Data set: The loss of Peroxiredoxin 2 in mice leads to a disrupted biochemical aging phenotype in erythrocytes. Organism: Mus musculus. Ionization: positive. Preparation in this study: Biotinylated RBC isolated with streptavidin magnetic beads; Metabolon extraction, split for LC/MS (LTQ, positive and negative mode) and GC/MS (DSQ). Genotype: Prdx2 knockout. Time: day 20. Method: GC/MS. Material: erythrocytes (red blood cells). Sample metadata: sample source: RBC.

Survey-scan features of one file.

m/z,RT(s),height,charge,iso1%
216.8,182,1.3e5,-,-
202.2,182,5.8e4,-,-
202.8,182,2.1e5,-,-
226.1,182,1.1e5,-,-
214.7,182,9.4e4,-,-
174.4,182,8.1e4,-,-
211.1,182,5.7e4,-,-
209.1,183,1.2e5,-,-
283.0,183,7.8e4,1,22
259.3,183,6.3e4,-,-
206.0,184,7.6e4,-,-
95.2,184,9.5e4,-,-
239.7,184,6.5e4,-,-
81.2,185,1.2e5,-,-
183.5,185,6.5e4,-,-
206.2,185,1.2e5,-,-
96.2,185,1.1e5,-,-
184.5,186,1.1e5,-,-
166.1,186,1.0e5,-,-
65.0,186,7.0e4,-,-
143.2,186,2.5e5,-,-
159.2,186,2.1e5,-,-
128.5,186,1.4e5,-,-
142.3,186,1.2e5,-,-
114.3,186,9.4e4,-,-
158.3,186,7.9e4,-,-
186.5,186,2.4e5,-,-
83.2,186,1.4e5,-,-
158.1,186,1.2e5,-,-
160.0,186,9.6e4,-,-
127.4,186,8.1e4,-,-
265.1,186,7.2e4,-,-
205.0,186,6.8e4,-,-
267.2,186,6.6e4,-,-
283.1,188,6.0e4,-,-
205.8,188,6.4e4,-,-
81.3,188,5.7e4,-,-
137.1,188,7.5e4,-,-
88.0,188,7.1e4,-,-
98.2,188,1.2e5,-,-
120.3,188,5.8e4,-,-
206.4,189,1.3e5,-,-
83.1,189,7.3e4,-,-
257.2,190,1.6e5,-,-
159.1,190,8.4e4,-,-
179.1,190,8.2e4,-,-
112.9,190,5.9e4,-,-
182.1,190,1.8e5,-,-
65.1,190,1.6e5,-,-
132.1,190,1.6e5,-,-
180.2,190,1.4e5,-,-
107.0,190,1.2e5,-,-
119.1,190,1.1e5,-,-
92.2,190,1.0e5,-,-
184.1,190,9.2e4,-,-
80.2,190,8.5e4,-,-
143.1,190,8.3e4,-,-
124.9,190,7.9e4,-,-
118.5,190,7.5e4,-,-
91.0,190,6.7e4,-,-
52.1,190,2.6e5,-,-
137.0,190,1.8e5,-,-
81.0,190,1.5e5,-,-
144.3,190,1.4e5,-,-
95.0,190,1.3e5,-,-
51.0,190,1.1e5,-,-
94.1,190,8.8e4,-,-
124.0,190,6.5e4,-,-
175.7,190,5.9e4,-,-
282.2,191,1.3e5,-,-
97.7,191,6.5e4,-,-
89.1,191,6.1e4,-,-
170.1,192,1.2e5,-,-
256.9,192,6.5e4,-,-
54.1,192,7.3e4,-,-
205.9,193,1.0e5,-,-
130.7,193,7.2e4,-,-
142.7,193,8.5e4,-,-
112.9,193,6.1e4,-,-
148.1,194,1.8e5,-,-
96.0,195,1.3e5,-,-
205.3,195,6.2e4,-,-
170.3,196,5.7e4,-,-
117.1,196,1.9e5,-,-
158.1,196,1.5e5,-,-
119.0,196,7.0e4,-,-
283.2,197,6.1e4,-,-
128.1,197,1.0e5,-,-
68.1,197,9.8e4,-,-
60.1,197,7.9e4,-,-
103.2,197,6.6e4,-,-
58.1,197,2.1e5,-,-
116.1,197,1.8e5,-,-
209.1,197,1.4e5,-,-
85.9,197,1.3e5,-,-
54.1,197,1.2e5,-,-
88.1,197,1.1e5,-,-
115.1,197,1.0e5,-,-
93.1,197,9.2e4,-,-
143.0,197,9.1e4,-,-
114.0,197,5.8e4,-,-
90.1,197,7.7e4,-,-
177.1,197,6.5e4,-,-
99.7,198,2.0e5,-,-
204.1,198,1.9e5,-,-
205.3,198,9.9e4,-,-
99.1,198,6.3e4,-,-
267.1,198,5.9e4,-,-
206.5,199,2.0e5,-,-
280.7,199,1.1e5,-,-
84.4,199,6.1e4,-,-
99.1,200,1.9e5,-,-
132.4,200,7.7e4,-,-
130.2,201,1.1e5,-,-
149.9,201,5.7e4,-,-
52.1,202,2.2e5,-,-
133.1,202,1.9e5,-,-
66.9,202,1.6e5,-,-
202.5,202,1.4e5,-,-
143.6,202,1.0e5,-,-
113.1,202,9.4e4,-,-
51.1,202,7.2e4,-,-
105.0,202,5.7e4,-,-
145.1,202,2.5e5,-,-
79.1,202,8.3e4,-,-
85.1,203,2.2e5,-,-
84.1,203,1.6e5,-,-
83.2,203,6.0e4,-,-
170.0,203,1.1e5,1,16
50.8,203,7.5e4,-,-
62.1,204,9.1e4,-,-
51.1,204,8.1e4,-,-
53.1,204,1.4e5,-,-
141.3,204,1.3e5,-,-
155.9,204,1.1e5,-,-
140.7,204,1.0e5,-,-
65.4,204,9.2e4,-,-
88.1,204,9.0e4,-,-
89.0,204,6.3e4,-,-
67.2,204,1.8e5,-,-
99.2,204,1.7e5,-,-
156.5,204,1.5e5,-,-
128.0,204,1.4e5,-,-
98.2,204,1.4e5,-,-
113.4,204,1.2e5,-,-
114.4,204,1.1e5,-,-
63.1,204,8.4e4,-,-
96.1,204,1.2e5,-,-
64.1,204,9.6e4,-,-
125.9,204,7.1e4,-,-
113.0,204,6.0e4,-,-
81.1,205,5.6e4,-,-
206.3,205,9.9e4,-,-
267.0,205,7.8e4,-,-
205.2,205,6.3e4,-,-
187.4,206,1.2e5,-,-
113.7,206,6.1e4,-,-
83.6,206,5.9e4,-,-
119.8,206,8.0e4,-,-
98.1,206,7.9e4,-,-
128.3,206,7.6e4,-,-
157.1,206,7.5e4,-,-
127.7,206,7.2e4,-,-
93.2,207,6.7e4,-,-
206.6,207,2.4e5,-,-
95.6,207,8.0e4,-,-
221.0,208,5.7e4,-,-
186.5,209,5.7e4,-,-
79.3,209,2.6e5,-,-
171.3,209,2.3e5,-,-
146.1,209,1.9e5,-,-
133.0,209,1.8e5,1,17
79.9,209,1.7e5,-,-
128.0,209,1.2e5,-,-
65.9,209,1.2e5,-,-
169.6,209,1.1e5,-,-
96.2,209,8.2e4,-,-
132.1,209,2.5e5,-,-
128.7,209,2.1e5,-,-
170.8,209,2.0e5,-,-
97.8,209,1.9e5,-,-
103.0,209,1.8e5,-,-
93.1,209,8.7e4,-,-
96.9,209,7.3e4,-,-
267.2,209,6.9e4,-,-
170.2,209,1.8e5,-,-
133.4,209,1.1e5,-,-
78.4,209,7.5e4,-,-
95.3,209,6.9e4,-,-
65.3,209,6.7e4,-,-
111.3,210,1.6e5,-,-
53.1,210,1.1e5,-,-
51.1,210,7.7e4,-,-
52.1,211,1.1e5,-,-
283.2,211,9.4e4,-,-
162.0,211,1.2e5,-,-
150.6,211,8.1e4,-,-
178.1,211,2.0e5,1,14
206.3,211,1.4e5,-,-
149.1,211,7.5e4,-,-
